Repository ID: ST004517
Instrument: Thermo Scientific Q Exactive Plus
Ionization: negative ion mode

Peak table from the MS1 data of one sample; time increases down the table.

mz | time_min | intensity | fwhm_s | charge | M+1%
762.1924 | 13.28 | 1.4e5 | 6 | 1 | 27
549.2892 | 13.29 | 8.4e5 | 5 | 1 | 33
520.2657 | 13.29 | 1.2e5 | 3 | - | -
764.1908 | 13.30 | 5.1e5 | 2 | 1 | 31
384.3121 | 13.30 | 5.0e5 | 3 | 1 | 24
742.1479 | 13.30 | 2.5e5 | 2 | - | -
462.3226 | 13.30 | 2.5e5 | 3 | 1 | 27
497.2944 | 13.30 | 2.1e5 | 6 | 1 | 27
510.2894 | 13.30 | 1.8e5 | 4 | - | -
359.1501 | 13.30 | 1.3e5 | 3 | - | -
759.5331 | 13.30 | 1.1e5 | 8 | 1 | 58
339.2152 | 13.32 | 7.7e5 | 3 | 1 | 17
572.1312 | 13.32 | 2.1e5 | 5 | 1 | 20
407.2026 | 13.32 | 1.7e5 | 2 | - | -
371.1527 | 13.32 | 1.4e5 | 2 | - | -
317.2333 | 13.32 | 1.2e5 | 2 | - | -
423.2966 | 13.32 | 1.2e5 | 3 | - | -
540.3303 | 13.33 | 3.5e5 | 4 | - | -
809.2160 | 13.33 | 3.1e5 | 6 | 1 | 24
527.3049 | 13.33 | 2.4e5 | 5 | 1 | 32
315.2540 | 13.33 | 2.3e5 | 3 | - | -
848.2527 | 13.33 | 1.5e5 | 6 | 1 | 26
699.3806 | 13.33 | 1.2e5 | 4 | - | -
168.9867 | 13.33 | 1.1e5 | 47 | - | -
615.1239 | 13.33 | 1.1e5 | 5 | - | -
826.2068 | 13.33 | 9.2e4 | 6 | - | -
613.3802 | 13.35 | 1.7e5 | 3 | - | -
665.1196 | 13.35 | 1.1e5 | 5 | - | -
101.9808 | 13.35 | 4.2e5 | 27 | - | -
789.1927 | 13.35 | 3.6e5 | 3 | - | -
267.1967 | 13.35 | 3.3e5 | 3 | - | -
828.2051 | 13.35 | 2.0e5 | 3 | - | -
363.2154 | 13.35 | 1.7e5 | 3 | - | -
845.2426 | 13.35 | 1.3e5 | 2 | - | -
496.2680 | 13.37 | 2.8e5 | 4 | 1 | 24
313.2385 | 13.37 | 1.7e5 | 3 | - | -
303.2000 | 13.37 | 1.6e5 | 3 | - | -
636.1433 | 13.38 | 9.6e5 | 5 | 1 | 22
481.3534 | 13.38 | 9.5e5 | 4 | 1 | 30
614.1225 | 13.38 | 5.2e5 | 5 | - | -
398.3273 | 13.38 | 4.8e5 | 3 | 1 | 24
287.9714 | 13.38 | 1.3e5 | 22 | - | -
587.1037 | 13.38 | 1.1e5 | 5 | - | -
520.3639 | 13.38 | 9.4e4 | 4 | - | -
373.2958 | 13.38 | 8.8e4 | 3 | - | -
678.1351 | 13.39 | 8.3e5 | 5 | 1 | 21
853.2316 | 13.39 | 1.6e5 | 2 | 1 | 28
651.1162 | 13.39 | 1.6e5 | 4 | 1 | 23
571.1392 | 13.39 | 1.4e5 | 2 | - | -
581.0134 | 13.39 | 1.8e5 | 2 | - | -
583.0104 | 13.39 | 1.1e5 | 2 | - | -
384.2546 | 13.39 | 1.1e5 | 3 | 1 | 37
892.2447 | 13.39 | 9.4e4 | 2 | - | -
221.1548 | 13.40 | 2.7e5 | 3 | - | -
497.2842 | 13.40 | 2.2e5 | 3 | 1 | 30
411.3593 | 13.40 | 2.2e5 | 3 | 1 | 27
873.2559 | 13.40 | 1.2e5 | 7 | - | -
536.2955 | 13.40 | 1.1e5 | 3 | - | -
439.2466 | 13.42 | 5.9e5 | 5 | 1 | 22
285.2072 | 13.42 | 1.0e5 | 3 | - | -
370.2963 | 13.42 | 2.7e5 | 2 | - | -
729.1324 | 13.42 | 1.2e5 | 5 | 1 | 27
293.2124 | 13.42 | 1.1e5 | 4 | - | -
635.1517 | 13.43 | 8.0e5 | 2 | - | -
652.1420 | 13.43 | 1.7e5 | 2 | - | -
248.9606 | 13.43 | 1.6e5 | 24 | - | -
485.1158 | 13.43 | 1.5e5 | 4 | 1 | 37
743.1504 | 13.43 | 1.4e5 | 4 | - | -
173.9262 | 13.43 | 1.0e5 | 28 | - | -
80.5754 | 13.43 | 1.0e5 | 4 | - | -
384.2751 | 13.43 | 9.9e4 | 3 | - | -
937.2722 | 13.43 | 9.6e4 | 5 | - | -
493.3015 | 13.43 | 9.1e4 | 2 | - | -
674.1626 | 13.44 | 2.9e5 | 3 | 1 | 26
715.1286 | 13.44 | 1.1e5 | 4 | - | -
645.0259 | 13.44 | 9.7e4 | 2 | - | -
617.3693 | 13.44 | 9.5e4 | 2 | - | -
621.1249 | 13.45 | 7.1e5 | 2 | 1 | 35
191.0075 | 13.45 | 5.0e5 | 4 | 1 | 6
1197.2754 | 13.45 | 4.2e5 | 2 | 1 | 72
80.0118 | 13.45 | 1.5e5 | 4 | - | -
389.1972 | 13.45 | 1.3e5 | 2 | - | -
259.1916 | 13.45 | 1.2e5 | 2 | - | -
611.0961 | 13.45 | 9.1e4 | 2 | - | -
742.1478 | 13.47 | 5.3e5 | 4 | - | -
313.1447 | 13.47 | 1.3e5 | 3 | - | -
793.1681 | 13.47 | 1.2e5 | 4 | - | -
478.2941 | 13.47 | 1.1e5 | 5 | - | -
693.3312 | 13.47 | 5.6e5 | 5 | 1 | 34
806.1835 | 13.47 | 3.8e5 | 4 | 1 | 24
303.2177 | 13.47 | 3.4e5 | 3 | - | -
269.2123 | 13.47 | 3.2e5 | 2 | 1 | 14
642.3340 | 13.47 | 3.0e5 | 4 | 1 | 30
579.3375 | 13.47 | 2.9e5 | 3 | 1 | 22
472.3643 | 13.47 | 2.2e5 | 3 | 1 | 31
615.3152 | 13.47 | 1.8e5 | 5 | 1 | 31
732.3420 | 13.47 | 1.6e5 | 4 | - | -
247.1703 | 13.49 | 6.9e5 | 3 | 1 | 22
699.1640 | 13.49 | 6.5e5 | 3 | - | -
243.1965 | 13.49 | 5.7e5 | 3 | 1 | 16
469.2570 | 13.49 | 4.6e5 | 5 | 1 | 22
738.1751 | 13.49 | 4.3e5 | 3 | 1 | 30
716.1549 | 13.49 | 2.4e5 | 3 | - | -
321.2434 | 13.50 | 8.4e5 | 3 | 1 | 22
828.2048 | 13.50 | 6.1e5 | 4 | 1 | 30
436.2832 | 13.50 | 5.2e5 | 4 | - | -
809.2160 | 13.50 | 1.2e5 | 4 | 1 | 35
347.2438 | 13.51 | 4.7e5 | 4 | 1 | 18
391.2702 | 13.51 | 4.0e5 | 3 | - | -
435.2964 | 13.51 | 2.4e5 | 3 | - | -
293.2123 | 13.51 | 1.7e5 | 9 | - | -
479.3220 | 13.51 | 1.5e5 | 3 | - | -
328.2494 | 13.52 | 5.4e5 | 4 | 1 | 17
763.1988 | 13.52 | 4.6e5 | 3 | - | -
802.2108 | 13.52 | 3.9e5 | 2 | 1 | 28
639.3960 | 13.52 | 2.3e5 | 3 | - | -
780.1902 | 13.52 | 2.0e5 | 2 | - | -
853.2319 | 13.53 | 7.4e5 | 4 | 1 | 32
892.2451 | 13.53 | 3.6e5 | 4 | 1 | 36
870.2231 | 13.53 | 2.4e5 | 4 | 1 | 29
495.2795 | 13.53 | 1.1e5 | 8 | 1 | 31
873.2552 | 13.53 | 1.0e5 | 7 | 1 | 29
537.3281 | 13.54 | 5.9e5 | 3 | 1 | 30
597.1328 | 13.54 | 4.7e5 | 3 | 1 | 22
576.3389 | 13.54 | 1.6e5 | 3 | - | -
636.1437 | 13.54 | 1.2e5 | 3 | - | -
827.2134 | 13.56 | 3.6e5 | 2 | - | -
866.2504 | 13.56 | 3.4e5 | 2 | - | -
307.1224 | 13.56 | 2.7e5 | 3 | - | -
844.2288 | 13.56 | 2.1e5 | 2 | - | -
373.0452 | 13.56 | 1.8e5 | 3 | - | -
329.2157 | 13.56 | 1.7e5 | 5 | 1 | 21
934.2394 | 13.56 | 1.4e5 | 3 | - | -
761.3406 | 13.56 | 9.8e4 | 3 | - | -
443.3130 | 13.56 | 9.7e4 | 4 | - | -
404.3018 | 13.56 | 9.4e4 | 3 | - | -
693.3312 | 13.57 | 5.4e5 | 3 | 1 | 33
642.3339 | 13.57 | 4.5e5 | 3 | 1 | 35
917.2479 | 13.57 | 4.1e5 | 4 | 1 | 39
579.3374 | 13.57 | 2.6e5 | 3 | - | -
615.3150 | 13.57 | 2.2e5 | 4 | - | -
956.2429 | 13.57 | 2.2e5 | 4 | 1 | 28
732.3421 | 13.57 | 1.8e5 | 3 | 1 | 39
276.1967 | 13.57 | 1.5e5 | 3 | - | -
697.2744 | 13.57 | 1.1e5 | 3 | - | -
419.0509 | 13.57 | 1.1e5 | 2 | - | -
937.2720 | 13.57 | 8.8e4 | 4 | 1 | 22
595.4939 | 13.58 | 6.5e5 | 2 | - | -
700.1555 | 13.58 | 6.1e5 | 4 | 1 | 28
343.2489 | 13.58 | 5.3e5 | 3 | - | -
617.4757 | 13.58 | 4.8e5 | 2 | - | -
877.6402 | 13.58 | 4.6e5 | 3 | - | -
382.2598 | 13.58 | 4.6e5 | 3 | - | -
333.2200 | 13.58 | 4.1e5 | 3 | - | -
541.3202 | 13.58 | 3.6e5 | 4 | 1 | 26
678.1348 | 13.58 | 3.1e5 | 4 | 1 | 21
265.2174 | 13.58 | 2.8e5 | 6 | 1 | 16
404.2417 | 13.58 | 2.7e5 | 4 | - | -
397.1681 | 13.58 | 2.7e5 | 4 | 1 | 22
444.3122 | 13.58 | 1.6e5 | 3 | - | -
298.2400 | 13.58 | 1.5e5 | 4 | - | -
616.3887 | 13.58 | 1.5e5 | 9 | - | -
335.2175 | 13.58 | 1.3e5 | 4 | - | -
329.1760 | 13.58 | 1.2e5 | 2 | - | -
1020.2580 | 13.58 | 1.2e5 | 4 | - | -
481.2992 | 13.59 | 5.3e5 | 7 | 1 | 27
433.2182 | 13.59 | 3.3e5 | 4 | 1 | 25
981.2453 | 13.59 | 2.3e5 | 4 | 1 | 37
930.2662 | 13.59 | 2.2e5 | 3 | - | -
891.2527 | 13.59 | 2.1e5 | 3 | - | -
413.2655 | 13.59 | 1.8e5 | 5 | - | -
645.0257 | 13.59 | 1.8e5 | 3 | - | -
908.2439 | 13.59 | 1.6e5 | 3 | - | -
472.2292 | 13.59 | 1.4e5 | 3 | 1 | 25
396.2365 | 13.59 | 1.2e5 | 5 | - | -
438.1895 | 13.59 | 1.1e5 | 2 | - | -
998.2358 | 13.59 | 1.0e5 | 3 | - | -
538.1785 | 13.61 | 5.1e5 | 3 | 1 | 41
647.0227 | 13.61 | 1.2e5 | 3 | - | -
410.3277 | 13.61 | 1.1e5 | 3 | - | -
817.5763 | 13.61 | 9.0e4 | 8 | 1 | 53
764.1904 | 13.62 | 5.0e5 | 4 | 1 | 26
366.2649 | 13.62 | 2.7e5 | 3 | - | -
398.2910 | 13.62 | 1.5e5 | 3 | - | -
435.1514 | 13.62 | 1.5e5 | 3 | - | -
955.2517 | 13.62 | 1.0e5 | 2 | - | -
1045.2608 | 13.62 | 1.0e5 | 3 | - | -
353.2309 | 13.63 | 3.3e5 | 3 | - | -
298.2025 | 13.63 | 1.2e5 | 3 | - | -
234.1499 | 13.64 | 2.1e5 | 3 | - | -
466.2935 | 13.64 | 1.3e5 | 3 | - | -
709.0382 | 13.64 | 1.2e5 | 4 | - | -
789.1926 | 13.65 | 8.0e5 | 3 | 1 | 27
828.2047 | 13.65 | 4.6e5 | 4 | 1 | 29
505.3018 | 13.65 | 2.6e5 | 3 | 1 | 30
806.1833 | 13.65 | 2.2e5 | 3 | - | -
312.2545 | 13.65 | 1.6e5 | 2 | - | -
499.3099 | 13.66 | 1.1e5 | 8 | 1 | 29
853.2317 | 13.67 | 6.1e5 | 3 | 1 | 29
892.2450 | 13.67 | 3.5e5 | 3 | 1 | 30
870.2229 | 13.67 | 2.1e5 | 3 | 1 | 34
571.2888 | 13.67 | 1.9e5 | 5 | 1 | 29
430.2995 | 13.67 | 9.2e4 | 2 | 1 | 26
537.3280 | 13.68 | 4.5e5 | 2 | 1 | 28
507.3155 | 13.68 | 1.1e5 | 8 | 1 | 31
271.2280 | 13.68 | 2.0e5 | 2 | 1 | 16
485.3387 | 13.69 | 1.8e5 | 2 | 1 | 37
84.0091 | 13.70 | 4.6e5 | 3 | - | -
917.2481 | 13.70 | 3.1e5 | 4 | 1 | 33
956.2432 | 13.70 | 2.0e5 | 3 | 1 | 36
934.2394 | 13.70 | 1.5e5 | 3 | 1 | 30
505.3020 | 13.71 | 2.3e5 | 3 | 1 | 29
475.3278 | 13.71 | 1.1e5 | 3 | 1 | 33
981.2458 | 13.72 | 1.9e5 | 5 | - | -
1020.2583 | 13.72 | 1.1e5 | 4 | 1 | 42
326.2701 | 13.73 | 1.7e5 | 2 | 1 | 20
257.2124 | 13.73 | 1.5e5 | 4 | - | -
495.2795 | 13.73 | 1.3e5 | 7 | 1 | 28
386.2911 | 13.73 | 1.1e5 | 2 | 1 | 20
625.3438 | 13.73 | 3.6e5 | 3 | 1 | 33
664.3550 | 13.73 | 9.1e4 | 3 | 1 | 31
165.0409 | 13.74 | 1.9e5 | 2 | - | -
326.9823 | 13.74 | 1.1e5 | 18 | - | -
316.9476 | 13.74 | 9.1e4 | 18 | - | -
269.2124 | 13.75 | 2.8e5 | 2 | 1 | 14
398.3276 | 13.75 | 1.5e5 | 3 | - | -
180.9732 | 13.76 | 2.0e5 | 19 | - | -
152.9781 | 13.76 | 1.7e5 | 18 | - | -
1045.2608 | 13.76 | 1.5e5 | 4 | 1 | 39
891.2538 | 13.76 | 1.1e5 | 2 | - | -
1109.2547 | 13.76 | 1.0e5 | 3 | 1 | 34
151.9965 | 13.77 | 2.4e5 | 19 | - | -
248.9606 | 13.77 | 1.8e5 | 18 | - | -
212.9372 | 13.77 | 1.3e5 | 16 | - | -
446.3124 | 13.77 | 9.1e4 | 5 | 1 | 31
279.2329 | 13.78 | 2.0e5 | 7 | - | -
173.9784 | 13.78 | 1.2e5 | 19 | - | -
363.2153 | 13.78 | 1.1e5 | 3 | 1 | 17
432.2787 | 13.80 | 1.7e5 | 3 | 1 | 24
317.2332 | 13.83 | 3.1e5 | 3 | 1 | 18
331.2313 | 13.83 | 6.2e5 | 3 | 1 | 21
653.3750 | 13.83 | 5.8e5 | 2 | 1 | 34
537.3279 | 13.83 | 4.8e5 | 3 | 1 | 28
257.2123 | 13.83 | 4.0e5 | 3 | - | -
692.3860 | 13.83 | 2.4e5 | 2 | 1 | 44
576.3387 | 13.83 | 1.8e5 | 3 | 1 | 31
361.2595 | 13.84 | 5.4e5 | 2 | 1 | 21
301.1660 | 13.85 | 5.7e5 | 3 | 1 | 14
405.2857 | 13.85 | 3.4e5 | 3 | 1 | 25
449.3120 | 13.85 | 2.9e5 | 3 | 1 | 26
337.1429 | 13.85 | 2.9e5 | 3 | - | -
656.2505 | 13.85 | 2.7e5 | 2 | - | -
493.3376 | 13.85 | 1.9e5 | 3 | 1 | 19
339.1397 | 13.85 | 9.9e4 | 3 | - | -
645.3252 | 13.87 | 1.9e5 | 5 | 1 | 33
517.3534 | 13.87 | 1.5e5 | 3 | 1 | 34
427.2813 | 13.87 | 1.3e5 | 4 | 1 | 27
249.1497 | 13.87 | 1.3e5 | 3 | - | -
471.3477 | 13.87 | 1.2e5 | 3 | 1 | 36
789.1929 | 13.87 | 1.1e5 | 4 | 1 | 21
410.2522 | 13.87 | 9.1e4 | 4 | - | -
853.2317 | 13.87 | 9.0e4 | 3 | 1 | 29
323.2592 | 13.88 | 1.4e5 | 3 | - | -
917.2481 | 13.88 | 8.9e4 | 4 | - | -
84.9907 | 13.89 | 6.5e5 | 20 | - | -
475.3426 | 13.89 | 5.4e5 | 3 | 1 | 32
345.2070 | 13.89 | 3.8e5 | 3 | - | -
89.0244 | 13.89 | 3.0e5 | 23 | - | -
287.9714 | 13.89 | 1.6e5 | 18 | - | -
219.9840 | 13.89 | 1.4e5 | 18 | - | -
251.9481 | 13.89 | 1.2e5 | 19 | - | -
298.0057 | 13.89 | 1.2e5 | 18 | - | -
258.9949 | 13.89 | 9.9e4 | 18 | - | -
981.2451 | 13.89 | 9.4e4 | 3 | 1 | 35
446.3272 | 13.90 | 4.3e5 | 3 | 1 | 28
462.1804 | 13.90 | 1.8e5 | 3 | - | -
353.2122 | 13.91 | 2.3e5 | 2 | - | -
416.2808 | 13.91 | 1.6e5 | 4 | - | -
507.2728 | 13.93 | 1.7e5 | 7 | - | -
569.3328 | 13.93 | 1.5e5 | 3 | - | -
329.2149 | 13.93 | 1.4e5 | 5 | - | -
616.3887 | 13.93 | 1.1e5 | 10 | - | -
469.3320 | 13.94 | 9.3e5 | 3 | 1 | 31
653.3749 | 13.94 | 7.5e5 | 3 | 1 | 35
299.8079 | 13.94 | 4.9e5 | 3 | - | -
675.5568 | 13.94 | 4.7e5 | 2 | 1 | 62
507.3691 | 13.94 | 4.6e5 | 9 | 1 | 30
640.5517 | 13.94 | 3.9e5 | 2 | - | -
495.3091 | 13.94 | 3.6e5 | 4 | - | -
97.4395 | 13.94 | 3.2e5 | 2 | - | -
515.3373 | 13.94 | 3.0e5 | 2 | - | -
525.3063 | 13.94 | 2.8e5 | 5 | - | -
689.4944 | 13.94 | 2.8e5 | 5 | 1 | 43
325.1837 | 13.94 | 2.7e5 | 4 | 1 | 15
440.1866 | 13.94 | 2.3e5 | 3 | - | -
535.4005 | 13.94 | 2.2e5 | 14 | 1 | 35
527.3044 | 13.94 | 2.1e5 | 5 | 1 | 47
907.6873 | 13.94 | 1.9e5 | 2 | - | -
413.0944 | 13.94 | 1.8e5 | 3 | - | -
478.2936 | 13.94 | 1.7e5 | 4 | - | -
297.9814 | 13.94 | 1.7e5 | 2 | - | -
132.8678 | 13.94 | 1.6e5 | 7 | - | -
443.3162 | 13.94 | 1.4e5 | 6 | - | -
300.5398 | 13.94 | 1.3e5 | 2 | - | -
382.1816 | 13.94 | 1.2e5 | 3 | - | -
489.3217 | 13.94 | 1.2e5 | 5 | - | -
714.5066 | 13.94 | 1.2e5 | 3 | - | -
642.4035 | 13.94 | 1.1e5 | 6 | - | -
421.2960 | 13.96 | 7.5e5 | 3 | - | -
384.2756 | 13.96 | 5.6e5 | 6 | 1 | 25
453.2623 | 13.96 | 4.6e5 | 5 | 1 | 24
461.3273 | 13.96 | 1.6e5 | 5 | 1 | 40
537.3239 | 13.96 | 1.4e5 | 5 | - | -
663.5080 | 13.96 | 1.3e5 | 26 | 1 | 45
553.4114 | 13.96 | 1.3e5 | 45 | - | -
691.5391 | 13.96 | 1.0e5 | 5 | 1 | 32
144.9234 | 13.97 | 8.5e5 | 12 | - | -
399.1842 | 13.97 | 3.9e5 | 5 | 1 | 35
533.3848 | 13.97 | 1.7e5 | 33 | 1 | 31
425.3023 | 13.97 | 1.5e5 | 5 | - | -
433.2952 | 13.97 | 1.2e5 | 6 | - | -
357.2182 | 13.97 | 1.1e5 | 6 | - | -
489.3587 | 13.97 | 9.3e4 | 20 | - | -
114.9340 | 13.97 | 8.9e4 | 36 | - | -
406.2576 | 13.98 | 3.5e5 | 5 | - | -
481.2806 | 13.98 | 3.2e5 | 3 | - | -
389.2700 | 13.98 | 2.4e5 | 2 | - | -
505.2241 | 13.98 | 1.1e5 | 4 | - | -
463.2912 | 13.98 | 8.9e4 | 3 | - | -
435.2339 | 13.99 | 3.4e5 | 5 | - | -
479.3013 | 13.99 | 2.8e5 | 3 | - | -
474.2449 | 13.99 | 1.6e5 | 5 | 1 | 36
392.2808 | 14.00 | 3.4e5 | 3 | 1 | 28
431.2915 | 14.00 | 1.2e5 | 2 | - | -
80.0118 | 14.00 | 1.2e5 | 10 | - | -
324.2178 | 14.00 | 1.0e5 | 3 | - | -
358.2519 | 14.02 | 7.6e5 | 3 | 1 | 22
437.2544 | 14.02 | 5.0e5 | 2 | 1 | 26
385.2706 | 14.02 | 3.2e5 | 3 | 1 | 27
480.3090 | 14.02 | 2.8e5 | 4 | 1 | 22
515.3374 | 14.02 | 1.4e5 | 3 | 1 | 26
84.0077 | 14.02 | 1.3e5 | 8 | - | -
257.1582 | 14.03 | 1.0e5 | 3 | - | -
190.9285 | 14.04 | 2.3e5 | 30 | - | -
293.2487 | 14.04 | 1.3e5 | 5 | 1 | 20
146.9386 | 14.04 | 1.1e5 | 30 | - | -
309.1742 | 14.06 | 7.9e5 | 7 | 1 | 14
490.3387 | 14.06 | 4.0e5 | 3 | 1 | 29
326.2338 | 14.06 | 3.5e5 | 3 | 1 | 21
364.2859 | 14.06 | 1.2e5 | 3 | - | -
324.2181 | 14.06 | 9.5e4 | 3 | - | -
365.2310 | 14.08 | 3.4e5 | 3 | 1 | 21
343.2490 | 14.08 | 3.1e5 | 3 | 1 | 20
397.1689 | 14.08 | 1.3e5 | 3 | - | -
378.3015 | 14.08 | 9.9e4 | 3 | - | -
433.2184 | 14.08 | 9.3e4 | 3 | - | -
144.9234 | 14.09 | 6.1e5 | 6 | - | -
393.2284 | 14.09 | 4.1e5 | 3 | 1 | 24
168.9867 | 14.10 | 1.0e5 | 39 | - | -
271.2280 | 14.11 | 7.3e5 | 3 | 1 | 19
124.0015 | 14.11 | 7.2e5 | 13 | - | -
101.9808 | 14.11 | 3.2e5 | 38 | - | -
653.3752 | 14.11 | 3.0e5 | 3 | 1 | 34
692.3860 | 14.11 | 9.5e4 | 3 | - | -
378.3012 | 14.13 | 1.0e5 | 3 | 1 | 27
326.9823 | 14.13 | 9.6e4 | 30 | 1 | 12
84.9907 | 14.14 | 6.6e5 | 40 | - | -
151.9965 | 14.14 | 2.2e5 | 38 | - | -
180.9732 | 14.14 | 1.7e5 | 30 | - | -
152.9781 | 14.14 | 1.7e5 | 39 | - | -
248.9605 | 14.14 | 1.4e5 | 29 | - | -
287.9714 | 14.14 | 1.3e5 | 29 | 1 | 9
219.9840 | 14.14 | 1.2e5 | 38 | - | -
568.3618 | 14.14 | 1.6e5 | 7 | 1 | 37
349.2019 | 14.16 | 6.9e5 | 3 | 1 | 23
418.2961 | 14.16 | 3.0e5 | 3 | - | -
173.9784 | 14.16 | 1.2e5 | 40 | - | -
220.1468 | 14.17 | 5.7e5 | 3 | 1 | 15
375.2751 | 14.17 | 1.3e5 | 3 | - | -
339.2151 | 14.18 | 3.3e5 | 3 | 1 | 19
419.3007 | 14.18 | 1.5e5 | 4 | 1 | 25
378.2260 | 14.18 | 1.4e5 | 2 | - | -
356.2442 | 14.18 | 1.1e5 | 3 | - | -
744.5624 | 14.18 | 9.3e4 | 14 | - | -
388.3069 | 14.19 | 1.4e5 | 3 | - | -
692.3860 | 14.20 | 8.6e5 | 3 | 1 | 39
721.3625 | 14.20 | 2.1e5 | 3 | 1 | 38
670.3655 | 14.20 | 1.2e5 | 3 | 1 | 31
643.3466 | 14.20 | 9.5e4 | 3 | - | -
760.3955 | 14.20 | 9.2e4 | 4 | 1 | 39
373.1632 | 14.21 | 7.1e5 | 3 | 1 | 21
412.1742 | 14.21 | 2.9e5 | 3 | 1 | 23
351.1814 | 14.21 | 1.4e5 | 2 | 1 | 20
441.1507 | 14.21 | 1.0e5 | 3 | 1 | 23
913.6059 | 14.21 | 9.9e4 | 2 | 1 | 53
378.1923 | 14.21 | 8.7e4 | 3 | 1 | 25
467.3150 | 14.23 | 1.6e5 | 2 | 1 | 31
494.3337 | 14.23 | 1.2e5 | 3 | 1 | 28
516.3540 | 14.23 | 9.2e5 | 3 | 1 | 29
377.2728 | 14.23 | 1.3e5 | 132 | - | -
